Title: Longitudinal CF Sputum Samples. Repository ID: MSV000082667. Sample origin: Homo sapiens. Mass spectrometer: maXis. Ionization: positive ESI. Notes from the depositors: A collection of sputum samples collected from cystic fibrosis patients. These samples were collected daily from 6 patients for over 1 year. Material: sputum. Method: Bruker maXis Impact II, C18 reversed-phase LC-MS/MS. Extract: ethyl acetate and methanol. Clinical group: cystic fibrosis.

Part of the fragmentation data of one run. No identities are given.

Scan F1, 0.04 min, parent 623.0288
623.0344:100
540.0038:93
558.0142:48
396.9644:27

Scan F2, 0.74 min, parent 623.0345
623.0261:100
540.0026:62
456.0033:23
558.0256:19

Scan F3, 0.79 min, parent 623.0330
540.0051:100
623.0273:89
477.9867:68
558.0283:34

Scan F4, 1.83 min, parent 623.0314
623.0312:100
540.0142:55
558.0282:17
289.9415:14
291.9526:14
542.8922:13
542.0095:12
542.9424:12
297.2037:12
393.9775:11
413.9727:11
412.6692:11
562.2983:11
311.9388:10

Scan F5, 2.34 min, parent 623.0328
623.0317:100
540.0076:61
477.9787:27
541.0139:25
478.0110:21
331.9745:18
504.3806:16
167.9371:15
403.0405:15
311.0862:14
603.0097:13
169.0961:13
476.9966:13
447.4250:12

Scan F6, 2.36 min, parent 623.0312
540.0015:100
623.0248:93
558.0153:56
415.9797:42
413.9806:28
478.0101:25
455.9958:24
393.9792:19
457.9857:18
252.0923:17
249.9034:17
167.9925:16
478.9898:16
541.0016:15

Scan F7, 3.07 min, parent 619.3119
540.0108:100
86.0971:74
229.1248:49
216.1458:42
408.1637:42
258.1505:40
372.2413:40
430.1617:37
416.9599:36
169.0982:35
454.2133:35
503.2223:35
551.2910:35
355.1620:34

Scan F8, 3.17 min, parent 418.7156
187.1433:100
173.1294:40
171.1084:38
143.1157:33
201.1214:26
129.1011:25
150.0591:23
86.0934:21
127.0932:20
188.1456:20
397.2019:19
263.1382:17
199.1796:16
215.1425:16

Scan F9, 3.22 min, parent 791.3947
435.1939:100
436.1914:28
286.1735:23
791.3887:22
251.1116:14
437.1820:14
357.2124:13
571.3121:12
417.1841:11
173.0916:11
643.3472:10
268.1280:9
506.2425:9
469.2626:9

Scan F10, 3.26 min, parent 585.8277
585.8273:100
129.1004:43
476.7675:23
526.2906:16
84.0766:14
247.1446:14
420.2114:13
477.2721:12
219.1348:11
277.1510:9
293.1674:8
583.3323:8
292.1467:8
497.2411:8

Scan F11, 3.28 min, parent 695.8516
695.8474:100
215.1359:73
641.3559:58
532.2502:44
339.1685:39
546.7935:37
574.3258:33
567.2770:32
687.8351:32
568.2682:31
571.2914:31
230.1081:31
570.3052:31
352.1954:30

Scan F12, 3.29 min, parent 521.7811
203.1017:100
136.0744:32
157.1334:29
229.1552:28
293.1082:27
86.0940:24
398.7155:21
279.1631:20
279.1282:19
213.1593:19
440.2417:18
243.1308:18
233.1270:16
263.1368:15

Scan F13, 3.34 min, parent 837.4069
837.4109:100
515.2454:37
623.2769:27
306.1378:24
441.1822:19
794.4068:19
656.2944:18
458.2107:17
795.3963:16
820.3661:16
516.2651:15
299.0948:14
606.2464:14
497.2386:13

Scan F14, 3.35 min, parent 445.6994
120.0789:100
159.0929:60
136.0752:56
324.1449:51
86.0934:48
110.0709:46
201.1212:44
182.0818:44
275.1222:40
215.1379:37
201.0873:34
229.1164:33
170.0591:29
165.0532:29

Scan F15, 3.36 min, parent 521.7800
136.0756:100
317.1864:56
521.7794:52
331.1859:33
233.1287:29
124.0851:28
147.0441:27
479.2233:26
137.0771:26
462.2472:24
440.2446:24
399.2275:23
229.1174:23
338.1431:22

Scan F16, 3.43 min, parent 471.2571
136.0742:100
229.1532:66
201.1226:38
389.7263:37
215.1364:34
471.2638:29
243.1668:28
451.2295:26
398.7133:25
229.1192:24
243.1358:24
261.1253:22
317.1844:21
209.1029:21

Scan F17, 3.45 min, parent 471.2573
136.0737:100
390.2296:33
389.7219:32
471.2641:24
229.1540:21
281.1212:19
229.1189:19
243.1721:18
129.1024:17
215.1392:16
246.1357:15
399.2194:15
439.2609:15
232.1356:15

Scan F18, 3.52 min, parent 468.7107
136.0737:100
389.7260:58
124.0840:24
147.0447:23
317.1891:23
159.0906:22
183.1505:21
211.1435:21
451.2255:18
261.1224:18
366.1753:18
327.6648:16
190.0671:16
439.2657:16

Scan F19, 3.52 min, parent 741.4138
741.4149:100
398.1659:28
511.2474:24
610.3197:23
497.2373:18
611.3228:18
628.3329:15
155.0797:13
229.1437:13
357.2050:13
512.2532:12
400.2179:11
399.1720:11
227.0999:10

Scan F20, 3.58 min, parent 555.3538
555.3514:100
553.2977:34
325.1515:29
147.1087:23
86.0943:22
229.1552:20
496.3578:19
136.0723:18
297.1568:18
215.1427:14
218.1486:13
235.1089:11
400.2661:9
252.0993:9

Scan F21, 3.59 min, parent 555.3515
555.3524:100
258.1410:16
229.1503:14
155.0793:13
129.0993:12
422.2353:11
218.1534:9
86.0938:8
447.7313:8
295.1609:8
547.3358:8
299.2049:7
331.2358:7
546.8426:7

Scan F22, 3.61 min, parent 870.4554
628.3302:100
870.4565:95
739.3646:48
629.3271:45
398.1646:41
622.2817:24
740.3685:21
497.2354:20
213.0823:16
630.3311:14
721.3485:14
498.2370:13
640.2936:11
741.3624:9

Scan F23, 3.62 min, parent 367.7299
235.1181:100
157.1329:42
166.0597:27
306.1533:27
209.1035:20
284.1230:17
120.0778:16
355.2848:15
225.1669:14
269.2058:12
147.1095:12
201.1204:12
218.1532:10
110.0711:10

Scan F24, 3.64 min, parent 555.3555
555.3518:100
218.1453:18
496.3642:13
147.1108:13
297.1542:10
331.2315:9
215.1399:8
244.1271:6
552.2662:6
228.1331:6
279.1299:6
442.1642:6
229.1546:6
383.2722:6

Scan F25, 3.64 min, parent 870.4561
628.3308:100
870.4544:52
739.3574:50
398.1652:44
629.3322:32
497.2355:29
640.2917:20
611.3233:15
740.3695:15
622.2863:14
228.1365:12
380.1473:11
721.3633:11
623.2957:11

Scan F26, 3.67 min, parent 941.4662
941.4653:100
741.3456:95
742.3528:45
503.2477:25
293.1143:19
374.2104:17
531.2039:16
703.3994:14
743.3549:11
574.3291:10
411.2552:9
211.1422:9
298.1801:9
560.2690:9

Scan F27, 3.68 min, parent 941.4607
741.3479:100
941.4560:59
742.3490:32
503.2469:22
531.2066:20
703.3615:15
183.1465:12
574.3219:10
504.2477:10
211.1455:8
743.3503:8
375.2098:7
374.2043:7
411.2646:6

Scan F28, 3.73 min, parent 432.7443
129.1015:100
216.1192:51
157.0601:49
242.1866:40
393.2486:39
203.0624:30
175.0701:27
313.1480:26
86.0940:24
274.1185:22
341.2505:19
132.0979:18
188.0683:16
166.0842:16

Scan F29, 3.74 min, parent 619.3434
417.2515:100
245.1308:81
201.1233:81
332.1659:78
619.3518:77
280.1643:59
183.1117:54
298.1800:54
173.1258:52
427.2459:49
217.1362:49
397.2536:48
472.2622:47
385.2056:45

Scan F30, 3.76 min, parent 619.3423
619.3438:100
217.1329:73
332.1689:66
173.1257:58
298.1805:57
263.1360:53
417.2562:52
477.9845:44
472.2734:42
445.2477:41
185.0957:41
184.1508:40
175.1052:36
558.0038:36

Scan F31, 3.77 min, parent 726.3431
726.3403:100
680.2696:12
129.0986:11
240.1321:11
698.2755:10
150.0570:7
429.2313:7
724.3520:6
476.1865:6
723.3295:5
568.3071:5
535.2307:5
386.1734:5
547.4948:5

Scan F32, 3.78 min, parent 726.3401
726.3423:100
129.0997:18
723.3750:14
471.1961:14
84.0772:14
500.2672:12
680.2810:11
542.2336:10
449.2220:10
244.1306:9
717.8393:9
579.2323:9
518.2052:9
537.2971:8

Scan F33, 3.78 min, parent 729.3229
726.3444:100
727.3382:85
726.8394:75
680.2773:22
535.2216:15
244.1250:11
129.0994:10
594.2878:9
113.0705:9
355.1694:8
631.2572:8
681.2529:8
274.0877:8
659.6796:8

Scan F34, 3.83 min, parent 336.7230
299.2174:100
327.2134:33
197.1003:32
282.1891:24
110.0720:18
132.0999:16
169.1074:13
186.1389:12
188.1486:12
227.1688:12
214.1247:11
86.0950:11
156.0690:11
209.0962:11

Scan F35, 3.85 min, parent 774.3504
388.1005:100
501.1837:92
572.2170:50
231.0582:33
502.1836:27
473.1887:16
227.1027:16
771.5065:15
389.1061:14
273.0653:13
326.1732:13
229.1143:12
86.0970:12
643.2490:12

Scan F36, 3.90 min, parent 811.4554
811.4564:100
680.3599:33
567.2752:23
681.3567:16
155.0802:15
351.1991:14
323.2039:14
252.1347:12
253.1368:10
652.3684:10
568.2787:9
438.2405:9
549.2631:8
657.3788:6

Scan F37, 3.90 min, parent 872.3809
872.3837:100
843.8638:2
844.1330:2
861.6286:2
844.3821:2
870.6376:2
843.6061:2
866.8661:2
839.8884:2
861.4126:2
839.0206:2
862.1372:2
409.2373:2
859.8691:2

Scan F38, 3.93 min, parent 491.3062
284.1244:100
468.3680:75
203.1378:72
155.0799:57
263.1359:55
279.1656:42
482.2959:36
229.1196:34
396.1549:32
383.2725:32
486.2527:32
86.0967:31
300.1674:30
102.0515:29

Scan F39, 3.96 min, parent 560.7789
380.1454:100
223.1060:99
398.1633:84
251.0988:62
287.1324:35
302.1299:34
285.1536:32
132.0979:28
231.1707:25
245.1245:24
497.2295:23
511.2484:23
120.0841:23
136.0761:22

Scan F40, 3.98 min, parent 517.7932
120.0785:100
279.1696:48
293.1111:22
201.1219:17
265.1251:17
287.1405:15
342.1454:14
215.1386:14
388.1525:14
259.0953:14
223.0746:13
438.7987:12
143.1179:11
355.2180:11

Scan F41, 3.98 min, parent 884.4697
642.3436:100
398.1677:63
884.4644:54
497.2342:52
739.3715:48
643.3470:26
644.3489:18
625.3134:15
640.2875:15
381.1377:15
722.3325:15
609.3451:14
270.1146:14
370.1683:14

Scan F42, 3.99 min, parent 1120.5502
1120.5529:100
628.3314:23
629.3312:12
989.4558:7
398.1668:6
741.4145:6
890.3865:6
706.3071:5
498.2379:4
990.4653:4
630.3270:4
891.4070:3
705.3036:3
742.4077:3

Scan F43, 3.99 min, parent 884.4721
884.4720:100
642.3441:83
640.2900:39
739.3709:31
398.1640:28
643.3638:23
399.1673:19
497.2281:18
622.2801:17
722.3513:17
740.3784:16
373.2446:14
644.3395:13
529.2664:13

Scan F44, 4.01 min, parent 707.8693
707.8748:100
415.2532:80
583.7916:55
640.8273:47
562.3249:44
231.1655:40
592.7905:30
640.3168:29
649.3308:29
549.2766:28
584.2887:25
416.2600:25
563.3256:25
86.0943:25

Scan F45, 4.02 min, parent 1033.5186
1033.5219:100
628.3324:44
629.3384:17
803.3615:13
497.2380:13
902.4292:12
903.4404:9
741.4142:9
610.3214:7
1015.5208:7
775.3546:7
804.3693:6
398.1634:6
618.2712:5

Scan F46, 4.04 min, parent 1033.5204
1033.5265:100
628.3320:70
803.3598:14
917.7427:13
629.3307:12
904.4326:11
741.4163:11
270.1066:11
612.3063:11
902.4194:11
369.1996:11
293.1178:10
289.1895:9
671.6829:9

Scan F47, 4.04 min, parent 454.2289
229.1534:100
230.0767:51
343.1628:47
132.0994:39
272.1588:23
231.1685:18
284.1336:18
226.1583:16
129.1030:15
233.1570:14
227.1764:13
277.1176:13
415.2205:12
155.0791:12

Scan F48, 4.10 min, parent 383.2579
304.2100:100
83.0460:60
346.2217:25
304.7136:25
174.1452:19
300.2229:14
130.0610:13
113.0573:12
128.1042:11
324.3646:10
383.2615:10
295.1998:9
370.1494:9
120.0770:8

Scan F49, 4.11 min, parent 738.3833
463.2545:100
165.1003:34
279.1671:31
276.1361:28
157.0940:23
185.0923:20
464.2601:17
229.1525:15
332.1632:14
120.0725:13
413.2700:13
589.2708:13
607.2759:13
248.1355:13

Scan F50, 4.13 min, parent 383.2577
304.2083:100
304.7121:94
83.0465:85
116.1038:32
346.2192:22
174.1505:21
328.2122:21
159.0896:20
300.2192:20
97.0708:20
186.1473:19
158.1503:18
99.0976:18
362.1678:18

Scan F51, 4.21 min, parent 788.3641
501.1821:100
388.0983:95
572.2123:77
86.0996:23
502.1789:22
473.1898:22
158.0465:21
231.0593:19
273.0706:18
573.2260:17
643.2493:17
146.1185:16
390.1044:15
474.1927:13

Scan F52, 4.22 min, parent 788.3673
388.0959:100
572.2131:67
501.1858:49
473.1855:42
231.0584:28
643.2535:22
389.1040:21
557.3443:18
502.1881:18
299.1756:14
370.0853:13
554.2798:13
573.2273:10
603.5441:10

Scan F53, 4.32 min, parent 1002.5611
1002.5653:100
782.4183:61
687.3523:55
913.5362:37
800.4249:34
373.1836:28
669.3312:25
600.3187:21
801.4233:20
630.3813:19
755.4288:18
517.2988:16
984.5526:15
688.3499:15

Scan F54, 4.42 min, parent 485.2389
485.2386:100
428.6947:48
372.1587:34
405.6882:32
349.1496:31
349.6590:23
429.1986:19
429.7021:17
406.1980:17
329.1427:16
476.2462:16
86.0940:16
363.1577:14
462.2386:13

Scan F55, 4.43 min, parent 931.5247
373.1856:100
931.5265:75
687.3464:42
486.2712:41
782.4161:39
669.3339:34
559.3464:28
783.4194:27
374.1905:25
745.4195:24
543.2928:24
800.4261:22
315.1638:20
159.0891:16

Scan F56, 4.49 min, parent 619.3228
540.0070:100
207.1126:91
235.1072:54
565.3415:39
417.1931:36
477.9828:34
294.1490:34
558.0069:33
522.0781:31
86.0973:27
564.3127:27
515.8088:26
572.0526:26
447.0011:26

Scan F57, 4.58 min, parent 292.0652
158.9740:100
160.9709:46
129.0693:22
238.0522:9
159.0032:8
128.0622:6
122.9975:5
159.9791:5
205.0966:4
204.0938:4

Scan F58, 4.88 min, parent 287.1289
166.0746:100
165.0695:78
201.0461:41
128.9876:9
203.0401:9
99.0447:8
167.0774:8
174.0272:8
169.0645:6
202.0518:5

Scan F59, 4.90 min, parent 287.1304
166.0763:100
165.0671:64
201.0462:36
167.0833:24
203.0432:7
158.9641:5
202.0448:5

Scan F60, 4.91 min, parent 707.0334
229.1545:100
230.1535:27
345.1541:16
183.1492:15
275.0333:13
300.1872:12
187.1166:11
246.0951:10
689.0460:9
302.1480:8
663.6843:8
704.3249:8
170.1003:8
592.6407:8
